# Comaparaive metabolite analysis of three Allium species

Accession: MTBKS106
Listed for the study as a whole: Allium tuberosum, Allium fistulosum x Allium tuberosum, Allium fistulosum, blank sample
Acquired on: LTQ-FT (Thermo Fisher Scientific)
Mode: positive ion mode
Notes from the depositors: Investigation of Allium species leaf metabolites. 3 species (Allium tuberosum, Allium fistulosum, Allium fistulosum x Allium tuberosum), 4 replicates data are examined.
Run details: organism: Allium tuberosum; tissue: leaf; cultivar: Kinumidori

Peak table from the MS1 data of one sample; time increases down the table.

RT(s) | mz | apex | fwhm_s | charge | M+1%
3029 | 266.233 | 1.4e4 | 27 | - | -
3031 | 463.126 | 4.7e4 | 10 | 1 | 33
3031 | 463.140 | 3.5e4 | 24 | 1 | 21
3032 | 308.001 | 4.4e4 | 29 | - | -
3032 | 1142.667 | 2.8e4 | 156 | - | -
3032 | 770.573 | 1.8e4 | 37 | - | -
3032 | 519.133 | 1.6e4 | 37 | - | -
3032 | 249.206 | 1.5e4 | 14 | - | -
3032 | 1101.667 | 1.5e4 | 109 | - | -
3032 | 629.208 | 1.3e4 | 22 | - | -
3034 | 810.888 | 1.7e4 | 6 | - | -
3035 | 520.140 | 2.9e4 | 241 | - | -
3035 | 553.264 | 1.7e4 | 46 | - | -
3035 | 714.510 | 1.7e4 | 16 | - | -
3035 | 1365.890 | 1.4e4 | 13 | - | -
3036 | 783.594 | 2.3e4 | 22 | - | -
3036 | 779.233 | 1.3e4 | 26 | - | -
3036 | 540.147 | 1.2e4 | 13 | - | -
3039 | 1201.706 | 1.5e4 | 25 | - | -
3039 | 667.166 | 1.4e4 | 65 | - | -
3041 | 537.160 | 2.3e4 | 84 | - | -
3042 | 631.193 | 1.7e4 | 22 | - | -
3042 | 658.513 | 1.2e4 | 13 | - | -
3042 | 537.167 | 1.2e4 | 35 | - | -
3044 | 818.417 | 1.9e4 | 20 | - | -
3044 | 609.244 | 1.4e4 | 54 | - | -
3044 | 280.249 | 1.3e4 | 41 | - | -
3045 | 610.296 | 3.5e4 | 7 | - | -
3045 | 1133.750 | 1.5e4 | 28 | - | -
3047 | 781.543 | 4.3e4 | 28 | - | -
3047 | 702.202 | 2.4e4 | 48 | - | -
3047 | 794.514 | 1.8e4 | 24 | - | -
3047 | 732.557 | 1.3e4 | 14 | - | -
3047 | 540.605 | 1.3e4 | 23 | - | -
3047 | 739.356 | 1.2e4 | 16 | - | -
3047 | 1390.909 | 1.2e4 | 10 | - | -
3047 | 1366.784 | 1.2e4 | 58 | - | -
3048 | 613.168 | 4.0e4 | 126 | - | -
3048 | 1140.625 | 3.3e4 | 139 | - | -
3048 | 541.283 | 2.5e4 | 26 | - | -
3048 | 1201.201 | 1.7e4 | 17 | - | -
3048 | 810.874 | 1.5e4 | 48 | - | -
3049 | 593.160 | 4.5e4 | 314 | 1 | 54
3049 | 781.531 | 2.2e4 | 12 | - | -
3049 | 1132.748 | 2.2e4 | 12 | - | -
3049 | 926.276 | 1.9e4 | 16 | - | -
3049 | 818.918 | 1.7e4 | 12 | - | -
3049 | 1000.293 | 1.5e4 | 19 | - | -
3051 | 614.487 | 2.2e4 | 20 | - | -
3051 | 686.190 | 2.1e4 | 87 | - | -
3051 | 609.314 | 1.9e4 | 48 | - | -
3051 | 249.206 | 1.8e4 | 25 | - | -
3051 | 1188.700 | 1.7e4 | 25 | - | -
3052 | 783.561 | 4.4e4 | 31 | - | -
3052 | 815.218 | 2.3e4 | 154 | - | -
3052 | 787.609 | 1.9e4 | 50 | - | -
3052 | 237.188 | 1.2e4 | 10 | - | -
3052 | 540.940 | 1.2e4 | 12 | - | -
3055 | 1068.847 | 2.3e4 | 134 | - | -
3055 | 1123.720 | 2.2e4 | 12 | - | -
3055 | 311.995 | 1.6e4 | 26 | - | -
3057 | 631.193 | 1.9e4 | 72 | - | -
3057 | 520.146 | 1.2e4 | 22 | - | -
3058 | 776.219 | 1.2e4 | 49 | - | -
3060 | 641.575 | 1.2e4 | 29 | - | -
3061 | 378.040 | 6.2e4 | 22 | - | -
3061 | 786.605 | 3.2e4 | 92 | - | -
3061 | 280.264 | 2.2e4 | 10 | - | -
3061 | 1075.316 | 1.8e4 | 6 | - | -
3061 | 702.231 | 1.5e4 | 58 | - | -
3063 | 374.204 | 1.5e4 | 10 | - | -
3064 | 691.445 | 7.6e4 | 19 | - | -
3065 | 583.417 | 1.3e4 | 12 | - | -
3067 | 726.483 | 6.3e4 | 21 | 1 | 43
3067 | 1318.743 | 2.4e4 | 13 | - | -
3067 | 1123.719 | 2.4e4 | 7 | - | -
3067 | 812.425 | 1.7e4 | 53 | - | -
3067 | 1095.867 | 1.5e4 | 18 | - | -
3067 | 608.270 | 1.5e4 | 39 | - | -
3068 | 692.448 | 3.3e4 | 18 | - | -
3068 | 731.437 | 3.0e4 | 15 | 1 | 57
3068 | 747.412 | 2.7e4 | 18 | - | -
3068 | 336.327 | 1.5e4 | 6 | - | -
3068 | 625.279 | 1.2e4 | 23 | - | -
3068 | 816.990 | 1.2e4 | 10 | - | -
3070 | 371.102 | 2.8e4 | 62 | - | -
3070 | 701.401 | 1.7e4 | 24 | - | -
3070 | 872.187 | 1.6e4 | 29 | - | -
3070 | 1164.647 | 1.3e4 | 9 | 2 | 139
3070 | 811.442 | 1.3e4 | 104 | - | -
3070 | 540.147 | 1.2e4 | 18 | - | -
3070 | 539.138 | 1.2e4 | 12 | - | -
3071 | 673.435 | 2.8e4 | 16 | - | -
3071 | 705.213 | 2.2e4 | 153 | - | -
3071 | 791.249 | 2.0e4 | 13 | - | -
3071 | 703.201 | 1.4e4 | 12 | - | -
3073 | 781.544 | 2.9e4 | 22 | - | -
3073 | 1317.738 | 2.8e4 | 19 | - | -
3074 | 668.179 | 4.2e4 | 177 | - | -
3074 | 599.412 | 3.2e4 | 40 | - | -
